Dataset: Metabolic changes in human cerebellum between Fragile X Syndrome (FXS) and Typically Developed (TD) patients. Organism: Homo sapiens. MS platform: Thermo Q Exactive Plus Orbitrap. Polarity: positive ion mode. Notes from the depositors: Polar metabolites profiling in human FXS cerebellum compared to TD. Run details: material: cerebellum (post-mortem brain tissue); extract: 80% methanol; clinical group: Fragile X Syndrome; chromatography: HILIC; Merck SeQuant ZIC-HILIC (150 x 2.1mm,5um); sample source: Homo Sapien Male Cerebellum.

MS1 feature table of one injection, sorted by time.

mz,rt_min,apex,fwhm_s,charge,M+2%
112.018,5.13,5.9e4,54,-,-
111.044,5.13,3.9e4,15,-,-
444.331,5.13,2.8e4,31,-,-
377.229,5.13,2.6e4,17,-,-
137.055,5.15,1.4e5,12,-,-
181.010,5.15,1.3e5,15,-,-
215.158,5.15,6.6e4,29,-,-
124.087,5.15,5.3e4,7,-,-
488.358,5.15,4.5e4,45,-,-
283.140,5.15,4.4e4,22,-,-
105.074,5.15,3.7e4,79,-,-
138.066,5.15,3.5e4,15,-,-
423.183,5.15,2.7e4,36,-,-
753.517,5.15,2.4e4,19,-,-
78.956,5.15,2.3e4,9,-,-
153.102,5.15,2.3e4,16,-,-
137.029,5.17,1.5e5,15,-,-
137.060,5.17,1.2e5,12,-,-
129.139,5.17,9.5e4,29,-,-
137.034,5.17,8.5e4,10,-,-
160.025,5.17,5.5e4,17,-,-
152.071,5.17,5.4e4,20,-,-
297.242,5.17,3.8e4,54,-,-
344.227,5.17,2.8e4,29,-,-
356.279,5.17,2.0e4,13,-,-
240.109,5.20,4.9e4,20,-,-
126.991,5.20,3.2e4,69,-,-
193.122,5.20,2.5e4,12,-,-
145.170,5.20,2.4e4,23,-,-
134.081,5.20,2.3e4,6,-,-
102.055,5.20,1.9e4,16,-,-
132.150,5.20,1.7e4,18,-,-
129.066,5.22,2.9e4,89,-,-
87.056,5.22,2.6e4,25,-,-
111.520,5.22,1.9e4,13,-,-
88.095,5.22,1.8e4,10,-,-
268.140,5.25,1.1e5,10,-,-
258.120,5.25,4.9e4,22,-,-
205.118,5.25,4.2e4,25,-,-
169.170,5.25,3.4e4,16,-,-
96.064,5.25,3.3e4,102,-,-
515.412,5.25,3.3e4,70,-,-
113.111,5.25,3.1e4,10,-,-
201.123,5.25,1.9e4,18,-,-
209.092,5.27,6.0e4,10,-,-
156.007,5.27,3.1e4,23,-,-
533.386,5.27,2.0e4,7,-,-
114.980,5.30,2.7e4,18,-,-
173.128,5.32,5.8e4,13,-,-
341.098,5.32,4.7e4,10,-,-
176.066,5.32,3.7e4,13,-,-
121.072,5.32,2.7e4,6,-,-
256.175,5.32,2.3e4,9,-,-
270.074,5.35,1.4e5,15,-,-
445.164,5.35,5.5e4,16,-,-
319.116,5.35,5.4e4,10,-,-
272.070,5.35,5.1e4,18,-,-
758.220,5.35,2.6e4,23,-,-
269.040,5.35,2.5e4,26,-,-
271.072,5.35,2.4e4,10,-,-
200.165,5.35,2.3e4,35,-,-
212.165,5.35,2.2e4,10,-,-
100.051,5.35,2.1e4,31,-,-
246.108,5.37,6.7e4,18,-,-
228.098,5.37,5.9e4,15,-,-
124.087,5.37,5.3e4,16,-,-
185.048,5.37,5.0e4,13,-,-
246.145,5.37,4.5e4,28,-,-
300.195,5.37,3.4e4,41,-,-
209.069,5.37,3.1e4,10,-,-
107.967,5.37,2.7e4,135,-,-
153.091,5.37,2.2e4,13,-,-
97.040,5.37,1.9e4,19,-,-
216.058,5.37,1.9e4,6,-,-
266.013,5.39,4.4e4,64,-,-
174.076,5.39,4.0e4,22,-,-
193.095,5.39,3.5e4,47,-,-
150.007,5.39,3.3e4,91,-,-
155.047,5.42,3.3e4,32,-,-
229.235,5.42,2.3e4,20,-,-
240.142,5.42,2.1e4,13,-,-
202.144,5.42,1.9e4,9,-,-
203.049,5.44,3.1e4,7,-,-
142.098,5.44,3.0e4,158,-,-
171.100,5.47,2.7e4,34,-,-
512.415,5.47,2.1e4,22,-,-
122.078,5.49,2.4e4,6,-,-
133.101,5.49,2.2e4,29,-,-
166.123,5.49,2.0e4,20,-,-
76.076,5.52,1.5e5,16,-,-
162.076,5.52,6.1e4,12,-,-
113.103,5.52,3.5e4,19,-,-
122.077,5.52,3.1e4,13,-,-
215.154,5.52,2.7e4,15,-,-
222.149,5.52,2.2e4,19,-,-
107.049,5.52,1.9e4,10,-,-
124.087,5.54,4.2e4,10,-,-
239.102,5.54,3.6e4,13,-,-
228.123,5.54,3.0e4,92,-,-
168.149,5.54,2.9e4,56,-,-
